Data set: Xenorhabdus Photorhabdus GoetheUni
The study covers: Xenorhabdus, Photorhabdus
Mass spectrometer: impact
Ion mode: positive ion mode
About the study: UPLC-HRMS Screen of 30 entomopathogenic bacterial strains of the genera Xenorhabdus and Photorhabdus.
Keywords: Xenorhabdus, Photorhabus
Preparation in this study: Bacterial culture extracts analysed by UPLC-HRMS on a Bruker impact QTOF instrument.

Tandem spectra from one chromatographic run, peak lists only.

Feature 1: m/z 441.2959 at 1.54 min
[128.1033] 2
[130.0506] 2
[147.0761] 2
[158.9642] 2
[169.1329] 2
[171.0037] 2
[173.1274] 6
[185.0774] 5
[185.1643] 2
[203.0506] 2
[213.0867] 2
[226.9549] 2
[230.1135] 18
[231.1174] 2
[244.1292] 16
[245.1297] 2
[249.0640] 2
[264.1302] 2
[283.1031] 2
[315.1559] 4
[316.1628] 5
[441.2970] 100

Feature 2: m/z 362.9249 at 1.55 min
[95.0836] 48
[110.0695] 100
[123.1140] 33
[130.0622] 23
[140.0669] 30
[144.0798] 28
[146.0585] 26
[147.9115] 25
[152.0531] 23
[169.1057] 28
[175.1174] 25
[178.1353] 22
[188.0707] 63
[198.1190] 22
[199.1838] 35
[210.0077] 31
[218.8664] 30
[223.1543] 70
[225.9940] 24
[248.1534] 22
[251.0521] 24
[341.3018] 27

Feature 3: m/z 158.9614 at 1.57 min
[97.9670] 7
[99.0529] 7
[101.0591] 11
[103.0523] 12
[105.0452] 7
[106.9869] 10
[115.0529] 100
[116.0595] 10
[117.0547] 53
[118.0612] 8
[118.0710] 10
[119.0598] 8
[129.0551] 8
[130.0634] 81
[131.0714] 9
[132.0792] 72
[133.0913] 8
[140.9748] 7
[142.0653] 27
[143.0713] 31
[144.0793] 66
[146.0614] 8

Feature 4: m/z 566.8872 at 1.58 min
[131.0681] 21
[187.1074] 32
[188.0696] 100
[205.0992] 84
[221.0368] 16
[226.0305] 16
[227.0815] 21
[263.0079] 16
[263.9865] 18
[265.1087] 18
[276.1328] 18
[283.1027] 24
[326.1219] 18
[332.9868] 17
[346.1237] 17
[360.0786] 18
[388.1047] 17
[393.1292] 16
[400.6533] 19
[410.8872] 19
[439.8683] 16
[549.2150] 18

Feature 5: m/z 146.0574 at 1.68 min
[97.9653] 5
[99.0213] 4
[102.0462] 3
[103.0530] 5
[104.0485] 4
[107.0219] 3
[107.9514] 4
[113.0283] 6
[115.0528] 100
[116.0562] 20
[117.0559] 62
[118.0634] 81
[119.0645] 4
[124.0948] 3
[126.0464] 5
[127.0521] 9
[128.0510] 6
[130.0520] 5
[142.0630] 18
[143.0719] 64
[144.0792] 70
[146.0584] 6

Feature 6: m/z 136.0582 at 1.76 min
[95.0595] 7
[98.9551] 18
[105.0640] 8
[107.0485] 5
[108.0515] 9
[108.9491] 13
[117.0544] 17
[118.9217] 9
[119.0335] 100
[120.0446] 6
[131.0709] 12

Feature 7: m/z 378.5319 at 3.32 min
[102.0533] 21
[110.0699] 16
[116.0666] 17
[120.0797] 18
[129.1008] 55
[130.0860] 18
[136.0742] 32
[159.0901] 20
[171.1476] 16
[181.0973] 18
[192.0948] 17
[199.1076] 24
[233.1266] 100
[244.1323] 18
[260.1437] 16
[261.1216] 60
[279.1345] 21
[319.1622] 17
[322.1078] 28
[372.1886] 25
[374.1886] 17
[376.2061] 32

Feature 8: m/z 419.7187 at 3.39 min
[110.0698] 6
[127.1468] 27
[129.1032] 11
[136.0744] 29
[137.0768] 11
[146.0284] 6
[149.0229] 100
[150.0262] 12
[152.0561] 29
[157.1317] 6
[173.0909] 6
[185.1283] 6
[187.1072] 7
[203.1011] 7
[207.0315] 8
[215.1388] 9
[217.1178] 6
[227.1097] 7
[228.1148] 7
[229.1514] 6
[244.1420] 8
[419.7235] 7

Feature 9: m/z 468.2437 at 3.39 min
[120.0798] 30
[129.1013] 25
[181.0967] 55
[185.0809] 20
[197.1316] 25
[215.1401] 29
[225.1223] 33
[229.0999] 46
[244.1299] 100
[245.1317] 49
[298.6719] 19
[314.1695] 40
[336.1265] 18
[351.2137] 19
[357.2138] 28
[385.2057] 33
[392.1909] 29
[397.1821] 34
[419.7232] 50
[452.2504] 21
[464.2612] 31
[465.7847] 22

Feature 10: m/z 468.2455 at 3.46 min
[110.0693] 70
[132.1010] 30
[136.0736] 60
[181.0961] 44
[211.1429] 31
[217.1197] 100
[229.1007] 56
[237.1366] 45
[244.1272] 33
[254.1482] 33
[258.1244] 33
[284.1376] 37
[302.1690] 53
[339.2368] 36
[356.6585] 50
[385.1831] 33
[417.2055] 31
[419.7124] 39
[444.7203] 34
[464.9088] 57
[465.2596] 31
[468.2488] 51

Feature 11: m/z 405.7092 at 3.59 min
[110.0701] 7
[120.0793] 7
[129.1006] 14
[130.0488] 8
[136.0743] 100
[137.0782] 8
[147.0435] 8
[147.0757] 13
[181.0978] 11
[227.1020] 6
[239.1489] 4
[244.1292] 50
[245.1309] 5
[275.1017] 4
[292.1296] 7
[338.8455] 4
[388.1912] 4
[388.6863] 7
[391.1975] 6
[397.1969] 6
[397.7007] 4
[405.7099] 25

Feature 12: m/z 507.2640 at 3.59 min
[101.1057] 2
[110.0695] 13
[129.1008] 6
[147.1115] 2
[226.1542] 2
[244.1291] 4
[244.1650] 19
[245.1295] 1
[245.1683] 2
[266.1609] 5
[274.1530] 1
[298.1548] 1
[312.1522] 2
[371.6884] 2
[385.6856] 1
[391.2326] 1
[420.2174] 1
[434.2116] 1
[438.7356] 2
[498.2583] 2
[504.2424] 1
[507.2659] 100

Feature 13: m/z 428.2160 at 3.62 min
[101.0692] 10
[104.0512] 6
[199.1078] 6
[217.1181] 41
[269.1060] 16
[296.1612] 12
[302.1435] 7
[314.1702] 25
[314.8313] 6
[315.1673] 5
[324.6549] 6
[356.1812] 13
[363.1768] 5
[366.1740] 10
[380.1719] 65
[380.6725] 28
[381.1742] 7
[397.1653] 6
[422.2136] 100
[422.8825] 30
[423.2162] 10
[428.2192] 8

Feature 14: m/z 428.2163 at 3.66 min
[101.0690] 6
[104.0512] 5
[183.1485] 4
[199.1076] 5
[217.1180] 29
[269.1066] 12
[296.1605] 11
[302.1441] 6
[314.1708] 21
[314.8317] 7
[315.1690] 4
[324.6549] 8
[356.1797] 10
[366.1736] 6
[380.1712] 53
[380.6721] 20
[381.1718] 6
[397.1647] 6
[422.2135] 100
[422.8813] 26
[423.2149] 8
[428.2176] 10

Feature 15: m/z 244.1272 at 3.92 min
[110.0700] 100
[111.0738] 9
[112.0718] 8
[120.0781] 24
[129.1014] 25
[130.0483] 7
[130.0979] 6
[132.1011] 8
[154.0724] 6
[158.0926] 6
[175.1195] 22
[178.1349] 8
[195.0899] 6
[195.1488] 13
[201.1837] 6
[217.1340] 14
[218.1392] 5
[223.1559] 19
[224.1578] 7
[225.1043] 6
[225.1755] 7
[242.1968] 6

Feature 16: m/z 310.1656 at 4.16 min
[101.1055] 4
[104.0510] 87
[105.0537] 4
[106.0466] 4
[120.0793] 17
[129.1010] 18
[130.0484] 5
[130.0850] 10
[147.1116] 26
[199.1153] 4
[217.1334] 24
[218.1362] 3
[226.1547] 12
[244.1651] 100
[245.1282] 12
[245.1488] 9
[245.1677] 13
[251.1212] 7
[279.1156] 4
[286.1653] 5
[300.1705] 4
[310.1674] 3

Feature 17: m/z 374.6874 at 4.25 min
[101.1054] 3
[102.0531] 10
[104.0510] 10
[120.0794] 5
[129.1008] 12
[130.0849] 6
[147.1117] 19
[167.0813] 70
[168.0847] 6
[185.0917] 33
[215.0847] 10
[217.1331] 22
[226.1546] 11
[233.0950] 32
[234.0984] 3
[243.0794] 5
[244.1653] 100
[245.1294] 9
[245.1487] 12
[245.1673] 12
[261.0902] 4
[340.1328] 4

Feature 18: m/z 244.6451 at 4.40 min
[98.0583] 15
[103.0523] 4
[105.0683] 3
[120.0791] 93
[121.0828] 10
[125.0688] 4
[130.0486] 2
[131.0481] 8
[147.0748] 3
[148.0746] 6
[153.0642] 9
[154.0725] 100
[155.0756] 6
[172.1117] 19
[173.1152] 4
[189.1376] 2
[200.1066] 2
[217.1332] 27
[218.1361] 5

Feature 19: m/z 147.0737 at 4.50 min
[96.9852] 11
[110.0362] 19
[112.0044] 24
[115.0519] 17
[116.0577] 21
[117.0556] 100
[117.1437] 7
[118.0642] 22
[130.0509] 16
[132.0810] 21
[143.0718] 58
[144.0830] 17
[145.0838] 22

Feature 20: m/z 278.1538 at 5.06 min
[98.0212] 7
[110.0698] 22
[113.0570] 16
[115.0541] 10
[116.0694] 15
[120.0792] 21
[126.0529] 7
[127.0851] 12
[133.0289] 8
[144.0806] 7
[149.0993] 22
[155.1152] 8
[175.0854] 9
[178.0695] 10
[200.1383] 28
[201.1240] 14
[203.1186] 16
[214.1298] 10
[228.1326] 12
[231.1114] 100
[263.1381] 12
[266.1514] 12

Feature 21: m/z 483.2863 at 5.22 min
[116.0696] 4
[126.0531] 2
[183.1490] 8
[211.1442] 13
[215.1387] 100
[216.1422] 9
[244.1292] 3
[308.1965] 5
[316.1856] 7
[316.6916] 3
[367.2172] 4
[376.2205] 3
[391.2325] 3
[409.2447] 3
[415.7419] 3
[417.7397] 7
[421.2804] 3
[424.7477] 3
[474.2816] 9
[474.7818] 4
[479.7592] 4
[483.2866] 6

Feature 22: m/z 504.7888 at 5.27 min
[116.0691] 44
[173.1287] 20
[184.0754] 4
[201.1228] 9
[213.0867] 9
[226.1190] 7
[229.0968] 16
[229.1541] 17
[230.1132] 100
[231.1161] 10
[244.1291] 5
[302.1495] 8
[339.2019] 4
[343.7035] 4
[401.2354] 13
[407.2044] 5
[468.2445] 6
[476.2615] 7
[501.2937] 10
[501.7918] 4
[503.2129] 4
[504.7889] 4

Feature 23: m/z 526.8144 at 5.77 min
[116.0697] 32
[169.1328] 15
[171.1487] 7
[183.1494] 8
[197.1263] 11
[213.1237] 12
[215.1383] 23
[229.1546] 100
[230.1584] 11
[245.1272] 8
[376.2202] 7
[399.2529] 8
[425.2103] 11
[426.7410] 7
[441.7648] 16
[442.2657] 12
[474.7426] 18
[475.2444] 10
[524.2783] 19
[524.7782] 15
[525.2814] 9
[526.8176] 56

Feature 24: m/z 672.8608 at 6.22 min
[116.0694] 16
[171.1133] 11
[197.1304] 11
[199.1071] 12
[215.1391] 12
[229.1554] 24
[230.1142] 24
[244.1287] 31
[245.1133] 100
[246.1176] 10
[298.1783] 9
[312.1919] 9
[326.2084] 18
[341.1826] 61
[342.1841] 23
[344.1808] 9
[360.1913] 16
[397.2431] 11
[473.2750] 10
[496.3123] 12
[583.3212] 9
[672.8613] 55

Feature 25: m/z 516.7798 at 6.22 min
[110.0705] 6
[116.0691] 100
[117.0716] 4
[171.0751] 17
[171.1485] 5
[183.1484] 7
[199.1456] 4
[211.1444] 5
[219.0796] 25
[229.1542] 13
[244.1298] 6
[245.1141] 25
[247.0751] 9
[251.1494] 4
[336.2153] 5
[392.2293] 9
[393.7469] 19
[394.2454] 5
[402.7093] 4
[459.2507] 4
[461.2872] 8
[516.7828] 17

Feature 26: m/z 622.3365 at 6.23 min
[116.0689] 47
[215.1382] 12
[217.1327] 15
[229.1551] 39
[230.1121] 9
[244.1292] 18
[245.1147] 31
[296.1970] 9
[314.1682] 8
[326.2067] 13
[329.1167] 9
[341.1821] 16
[344.1805] 14
[357.1111] 100
[358.1144] 17
[359.1117] 9
[375.1375] 13
[504.1799] 37
[505.1845] 11
[583.3217] 9
[619.2417] 19
[622.3406] 19

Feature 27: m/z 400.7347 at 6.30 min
[104.0517] 6
[110.0698] 78
[111.0716] 9
[116.0694] 100
[117.0745] 4
[120.0773] 6
[129.1006] 4
[132.0766] 5
[166.0607] 5
[197.1302] 8
[223.1563] 10
[224.1505] 4
[261.1329] 5
[294.1593] 4
[302.1500] 5
[316.1772] 6
[318.1935] 5
[334.1864] 10
[362.1822] 70
[362.2160] 5
[363.1865] 14
[397.2304] 4

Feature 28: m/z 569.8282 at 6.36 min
[116.0683] 35
[132.1001] 14
[171.1481] 35
[199.1439] 31
[213.1597] 21
[215.1385] 100
[216.1421] 22
[227.1031] 18
[229.1542] 73
[230.1131] 67
[243.1352] 13
[244.1279] 19
[245.1136] 86
[246.1181] 16
[254.1872] 19
[263.1394] 19
[282.1784] 13
[344.1798] 30
[358.1972] 13
[365.2195] 13
[455.2648] 16
[474.7470] 37

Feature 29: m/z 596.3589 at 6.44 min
[116.0691] 31
[120.0794] 12
[155.0800] 13
[169.1328] 15
[183.1502] 10
[197.1259] 10
[211.1441] 18
[215.1403] 13
[217.1335] 16
[226.1180] 17
[229.1544] 100
[230.1569] 14
[243.1352] 27
[244.1292] 30
[245.1305] 14
[263.1383] 19
[325.1884] 12
[326.2059] 22
[342.1782] 10
[356.2200] 12
[360.1913] 90
[361.1966] 14

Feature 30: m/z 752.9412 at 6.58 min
[101.0691] 5
[116.0688] 7
[169.1333] 3
[183.1494] 3
[215.1383] 9
[216.1461] 3
[217.1349] 5
[229.1545] 18
[230.1118] 9
[244.1297] 13
[245.1166] 4
[263.1387] 12
[326.2060] 9
[327.2101] 5
[344.1825] 4
[360.1912] 100
[361.1932] 15
[362.2015] 5
[459.2631] 4
[638.3518] 3
[750.5106] 5
[751.4388] 4

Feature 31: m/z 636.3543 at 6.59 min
[116.0688] 72
[120.0810] 25
[166.0856] 64
[169.1342] 19
[199.1066] 18
[199.1405] 18
[215.1410] 31
[227.1042] 35
[229.1551] 63
[235.1430] 20
[244.1259] 20
[245.1136] 39
[263.1383] 24
[265.1553] 18
[326.2072] 100
[378.1667] 39
[405.2133] 33
[491.2494] 29
[504.7426] 34
[553.8177] 27
[583.3223] 27
[584.3270] 21

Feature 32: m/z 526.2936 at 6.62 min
[98.0960] 5
[101.0687] 3
[116.0684] 9
[120.0810] 4
[148.0590] 4
[197.1645] 12
[225.1606] 15
[229.1539] 12
[245.1134] 100
[246.1161] 7
[297.1455] 7
[322.2113] 4
[340.2141] 2
[342.1812] 15
[406.2573] 3
[414.2185] 3
[427.2708] 4
[455.2642] 11
[456.2679] 5
[472.2923] 4
[473.2961] 3
[526.2982] 4

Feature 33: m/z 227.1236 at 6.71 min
[95.0471] 87
[95.0844] 35
[97.9664] 35
[103.0520] 65
[107.0821] 32
[108.0889] 33
[117.9313] 32
[118.9400] 59
[119.0508] 39
[121.0625] 75
[125.0721] 43
[128.9341] 31
[128.9494] 37
[142.9256] 41
[145.9358] 57
[149.0241] 36
[156.0669] 60
[181.0988] 77
[184.0637] 56
[194.0555] 47
[212.0587] 100
[224.1268] 56

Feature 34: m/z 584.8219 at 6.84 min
[116.0688] 12
[183.1456] 4
[215.1388] 4
[227.1017] 4
[229.1550] 16
[230.1135] 100
[231.1167] 12
[244.1294] 8
[245.1107] 4
[303.2066] 6
[326.2085] 4
[331.2014] 17
[337.2217] 10
[344.1816] 11
[360.1914] 23
[361.1976] 5
[365.2172] 8
[399.2039] 8
[428.2563] 7
[575.3162] 5
[576.3275] 5
[581.3477] 6

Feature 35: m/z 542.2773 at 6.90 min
[116.0678] 23
[120.0795] 28
[136.0751] 100
[183.1490] 78
[213.0863] 22
[215.1396] 16
[229.1541] 28
[244.1288] 16
[245.1148] 27
[252.1316] 16
[284.1606] 30
[337.2221] 31
[365.2206] 16
[425.2100] 21
[437.2111] 54
[437.7148] 22
[475.2185] 30
[485.7409] 33
[486.2379] 27
[528.2816] 57
[528.7853] 33
[542.2805] 44

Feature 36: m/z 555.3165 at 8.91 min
[101.0580] 16
[102.0660] 33
[103.0734] 23
[109.0741] 34
[112.0858] 19
[116.0814] 7
[119.0845] 8
[124.0791] 37
[129.0893] 12
[131.0872] 33
[133.0847] 100
[141.1122] 95
[142.1165] 7
[146.0930] 16
[147.1011] 14
[153.1004] 8
[168.1078] 7
[173.1000] 9
[177.1121] 47
[180.1055] 7
[212.1334] 7
[221.1391] 7

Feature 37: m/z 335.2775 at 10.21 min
[107.0696] 17
[107.9622] 52
[108.0882] 15
[109.0989] 16
[124.0059] 14
[129.9832] 16
[133.0864] 100
[135.1171] 35
[141.1589] 16
[145.1013] 18
[148.9802] 20
[149.0595] 21
[149.0917] 18
[151.0927] 14
[177.1116] 18
[185.8691] 18
[187.0632] 17
[195.1235] 32
[221.1186] 17
[263.2332] 16
[276.8947] 16
[310.8080] 15

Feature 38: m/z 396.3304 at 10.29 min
[107.9636] 3
[133.0848] 15
[158.9622] 2
[174.9830] 2
[177.1134] 9
[178.1162] 2
[185.1898] 3
[239.1482] 7
[281.2435] 3
[296.2947] 100
[297.2972] 18
[394.2535] 3

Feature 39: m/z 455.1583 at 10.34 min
[107.0837] 3
[107.9637] 2
[111.0417] 4
[119.0839] 86
[120.0875] 17
[121.0204] 2
[133.0624] 2
[135.0794] 13
[136.0815] 8
[141.9682] 2
[157.0825] 4
[167.0281] 2
[263.1291] 7
[266.1286] 2
[322.2711] 5
[341.2764] 2
[371.1625] 9
[372.1606] 3
[373.1684] 2
[419.1845] 3
[435.1779] 3
[455.1589] 100

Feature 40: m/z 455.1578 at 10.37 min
[105.0679] 3
[107.0843] 13
[107.9667] 3
[119.0842] 100
[120.0879] 21
[129.0530] 5
[133.0650] 4
[135.0784] 25
[136.0830] 6
[162.9055] 2
[263.1293] 3
[313.2712] 5
[371.1647] 5
[419.1827] 3
[435.1744] 3
[455.1585] 98

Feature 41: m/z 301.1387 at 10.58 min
[96.0767] 13
[113.9912] 12
[115.0523] 15
[121.1012] 12
[126.9640] 15
[133.0837] 10
[148.0715] 13
[174.9625] 12
[175.9579] 11
[179.0855] 12
[191.0842] 20
[193.1008] 11
[193.9447] 11
[227.8723] 14
[229.8659] 10
[231.8902] 10
[243.8970] 21
[257.2668] 10
[277.3089] 10
[282.2758] 13
[298.3375] 14
[301.1394] 100

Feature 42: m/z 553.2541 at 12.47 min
[111.0443] 1
[119.0841] 43
[120.0875] 20
[121.0916] 1
[129.0522] 2
[133.0631] 5
[134.0665] 2
[135.0775] 2
[263.1266] 4
[264.1306] 4
[398.2035] 1
[419.1834] 3
[532.2787] 2
[533.2806] 1
[553.2557] 100

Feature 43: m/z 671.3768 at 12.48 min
[98.0698] 4
[112.0852] 24
[119.0843] 16
[120.0878] 3
[133.0633] 4
[141.1122] 100
[142.1148] 6
[263.1280] 4
[397.2007] 3
[531.2736] 12
[532.2773] 5

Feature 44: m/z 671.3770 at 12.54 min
[98.0708] 5
[112.0852] 29
[119.0837] 18
[133.0638] 3
[133.0844] 5
[141.1121] 100
[142.1140] 10
[177.1128] 3
[263.1259] 7
[267.1234] 7
[323.1853] 9
[324.1906] 4
[342.2707] 4
[433.1847] 9
[471.2357] 5
[489.2454] 5
[527.3007] 5
[531.2764] 19
[532.2789] 6
[533.2788] 4
[545.3137] 4
[601.3214] 3

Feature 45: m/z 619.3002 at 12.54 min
[111.0425] 1
[119.0841] 15
[120.0876] 5
[129.0539] 1
[133.0635] 1
[437.1931] 1
[462.2382] 1
[485.2324] 1
[598.3281] 1
[601.2939] 1
[602.2982] 1
[619.3057] 100

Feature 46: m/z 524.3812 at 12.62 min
[95.0844] 19
[109.0991] 11
[123.1156] 7
[239.2358] 42
[240.1302] 17
[240.2406] 7
[313.2731] 43
[314.2767] 10
[331.2842] 8
[357.7471] 8
[358.2471] 12
[359.2440] 100
[359.7456] 55
[360.2429] 50
[360.7421] 17
[387.2056] 15
[405.2146] 18
[407.2103] 10
[461.2403] 13
[479.2509] 24
[480.2548] 8
[481.2494] 11

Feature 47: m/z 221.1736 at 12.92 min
[95.0848] 23
[96.9354] 100
[97.9348] 23
[107.0806] 29
[109.0641] 19
[109.0976] 18
[114.9492] 37
[115.9541] 17
[119.0498] 21
[121.0223] 26
[121.0642] 19
[129.9825] 22
[131.0922] 22
[137.9623] 47
[140.1045] 22
[141.9329] 37
[142.9353] 22
[153.9886] 17
[155.9732] 67
[159.9413] 34
[165.9707] 19
[200.1422] 23

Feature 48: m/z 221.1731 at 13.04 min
[95.0665] 11
[96.9364] 100
[100.1233] 10
[100.9511] 14
[103.0554] 15
[104.0583] 16
[107.0827] 25
[110.9680] 13
[110.9819] 16
[113.9378] 17
[114.9471] 58
[115.9801] 14
[117.0320] 10
[121.0612] 14
[124.9431] 27
[137.9630] 88
[138.9691] 21
[141.9353] 67
[155.9743] 13
[166.0662] 21
[177.9624] 10
[207.0361] 13

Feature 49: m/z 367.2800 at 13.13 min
[95.0839] 14
[107.9644] 23
[110.0689] 12
[116.9706] 13
[128.9515] 12
[129.9863] 19
[134.0990] 12
[141.0667] 12
[157.0846] 27
[159.9682] 12
[161.0216] 13
[184.8896] 13
[185.8877] 18
[193.1588] 12
[202.9043] 15
[209.0396] 13
[239.0016] 12
[255.0890] 20
[277.9466] 13
[281.0515] 13
[351.3315] 11
[367.2828] 100

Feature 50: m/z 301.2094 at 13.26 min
[98.0674] 19
[104.0547] 22
[105.0654] 24
[107.9651] 21
[109.0985] 19
[111.0881] 26
[114.0883] 21
[115.9621] 20
[133.9828] 30
[136.0869] 22
[141.0245] 31
[141.1114] 21
[156.8886] 21
[158.0692] 21
[164.0349] 30
[184.8880] 54
[185.8859] 22
[187.1051] 20
[207.8753] 21
[212.1176] 26
[298.3484] 100
[301.2099] 23

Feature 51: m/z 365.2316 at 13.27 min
[95.0816] 9
[118.9982] 12
[129.9862] 19
[133.0838] 10
[141.1048] 10
[151.0961] 16
[151.1451] 10
[152.0998] 13
[158.9637] 100
[161.0448] 10
[184.8883] 24
[199.0107] 8
[226.9513] 39
[229.1101] 15
[245.1072] 9
[255.0822] 10
[270.9948] 9
[280.0973] 8
[301.2090] 11
[340.3447] 9
[363.2001] 8
[363.2324] 14

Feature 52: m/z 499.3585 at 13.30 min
[106.9485] 2
[133.0840] 5
[140.0683] 4
[156.0407] 2
[157.0825] 5
[158.9645] 27
[177.1134] 2
[184.8895] 5
[216.9245] 2
[226.9506] 46
[227.9535] 3
[252.8753] 6
[273.0917] 2
[283.1735] 3
[284.2649] 8
[320.8657] 2
[362.9306] 3
[365.3368] 3
[385.2202] 10
[496.3378] 2
[497.3380] 5
[499.3601] 100

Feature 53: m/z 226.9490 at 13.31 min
[95.0480] 9
[96.9354] 100
[98.9590] 14
[103.0505] 9
[105.0434] 8
[109.9679] 11
[114.9470] 48
[121.0631] 9
[126.9600] 10
[128.9586] 11
[129.9668] 16
[137.9637] 36
[139.0979] 19
[139.9580] 9
[141.9011] 9
[141.9327] 16
[158.9662] 9
[159.9453] 15
[173.9078] 9
[184.8878] 14
[191.1170] 9
[224.2361] 8

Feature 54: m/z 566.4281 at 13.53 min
[133.0829] 5
[157.1213] 8
[158.9629] 21
[206.1405] 3
[221.1206] 3
[225.0923] 3
[226.9511] 100
[226.9888] 3
[227.9535] 6
[254.1460] 4
[256.9820] 3
[265.9630] 5
[294.9363] 13
[296.8622] 3
[362.9258] 27
[371.2314] 6
[387.2723] 3
[430.9135] 23
[483.2184] 4
[563.4087] 3
[564.4838] 3
[564.6091] 4

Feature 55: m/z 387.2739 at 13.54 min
[105.0685] 17
[107.9643] 58
[115.0765] 24
[127.9995] 19
[143.0650] 19
[167.0328] 18
[175.0389] 21
[184.8879] 59
[198.1496] 29
[241.0248] 23
[243.0209] 18
[249.9143] 38
[252.8763] 31
[267.2992] 18
[269.8640] 19
[271.9067] 24
[311.1633] 21
[313.2770] 18
[318.2400] 20
[383.3032] 28
[385.2931] 100
[387.2701] 91

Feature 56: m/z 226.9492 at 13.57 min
[96.0848] 18
[96.9359] 63
[97.9441] 100
[105.0680] 24
[114.9450] 39
[115.9483] 18
[116.9683] 41
[117.9806] 21
[121.9774] 22
[124.9430] 35
[126.9693] 28
[127.9751] 25
[128.9376] 21
[137.9625] 92
[138.9613] 43
[143.9559] 18
[145.0905] 31
[155.9652] 20
[158.9655] 20
[160.9497] 18
[176.9896] 27
[201.9736] 24

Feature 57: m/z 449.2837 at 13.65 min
[103.0710] 7
[107.0664] 3
[133.0852] 3
[151.1436] 3
[177.1130] 4
[195.1212] 3
[234.0734] 3
[239.1489] 21
[240.1483] 3
[281.1560] 3
[357.2124] 3
[381.2957] 100
[382.3003] 9
[387.4732] 3
[403.2738] 3
[413.8130] 3
[429.2710] 3
[445.3012] 3
[445.3441] 3
[446.3228] 3
[446.3663] 5
[447.3065] 3

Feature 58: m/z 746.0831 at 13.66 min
[267.2678] 4
[341.3051] 5
[381.2969] 57
[382.3006] 100
[383.3033] 67
[384.3064] 14
[387.2758] 15
[387.7771] 8
[388.2743] 7
[388.7754] 4
[566.4291] 5
[566.9314] 4
[567.4320] 3

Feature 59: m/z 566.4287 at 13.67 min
[95.0849] 7
[123.1155] 7
[137.1322] 7
[226.9508] 23
[241.0189] 9
[254.1462] 20
[255.1435] 9
[267.2668] 39
[268.2719] 8
[341.3044] 35
[342.3095] 11
[371.2254] 10
[387.2763] 100
[387.7781] 48
[388.2747] 38
[388.7763] 30
[389.2748] 7
[415.2356] 12
[418.2357] 8
[433.2454] 16
[507.2791] 11
[563.4073] 13

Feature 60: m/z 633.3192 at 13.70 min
[111.0439] 2
[119.0840] 60
[120.0873] 14
[133.0635] 5
[177.0919] 1
[226.9526] 2
[311.1668] 2
[580.3169] 3
[581.3195] 1
[612.3424] 2
[613.3411] 2
[633.3218] 100

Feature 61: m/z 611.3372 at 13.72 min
[107.0833] 10
[107.9650] 11
[111.0415] 10
[116.0723] 8
[119.0849] 100
[120.0877] 17
[133.0850] 35
[135.0010] 10
[135.0799] 18
[144.0778] 8
[183.1735] 66
[219.7850] 9
[311.2928] 8
[329.2312] 41
[381.2940] 9
[463.2905] 12
[463.3156] 11
[464.3150] 8
[471.1768] 8
[544.2067] 17
[598.3254] 8
[609.3432] 22

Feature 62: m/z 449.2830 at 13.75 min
[103.0742] 6
[106.9489] 19
[107.9661] 20
[128.9535] 9
[133.0840] 9
[149.0213] 6
[158.9644] 27
[173.1355] 7
[175.0403] 6
[184.8875] 9
[187.0362] 6
[196.1698] 6
[226.9511] 39
[242.9282] 15
[243.9397] 13
[247.9207] 6
[315.1904] 8
[379.3446] 7
[381.2961] 100
[382.3006] 46
[384.6600] 7
[447.3766] 7

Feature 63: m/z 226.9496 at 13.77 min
[96.9358] 100
[97.9429] 40
[98.9334] 16
[99.0052] 14
[103.0504] 14
[105.0436] 19
[108.0771] 17
[109.9686] 20
[113.9378] 21
[114.9492] 19
[119.0484] 17
[121.0624] 14
[121.9513] 13
[124.9423] 15
[125.0686] 21
[126.9679] 26
[127.9508] 13
[128.9630] 15
[137.9640] 91
[140.9376] 18
[141.9322] 37
[159.9464] 23
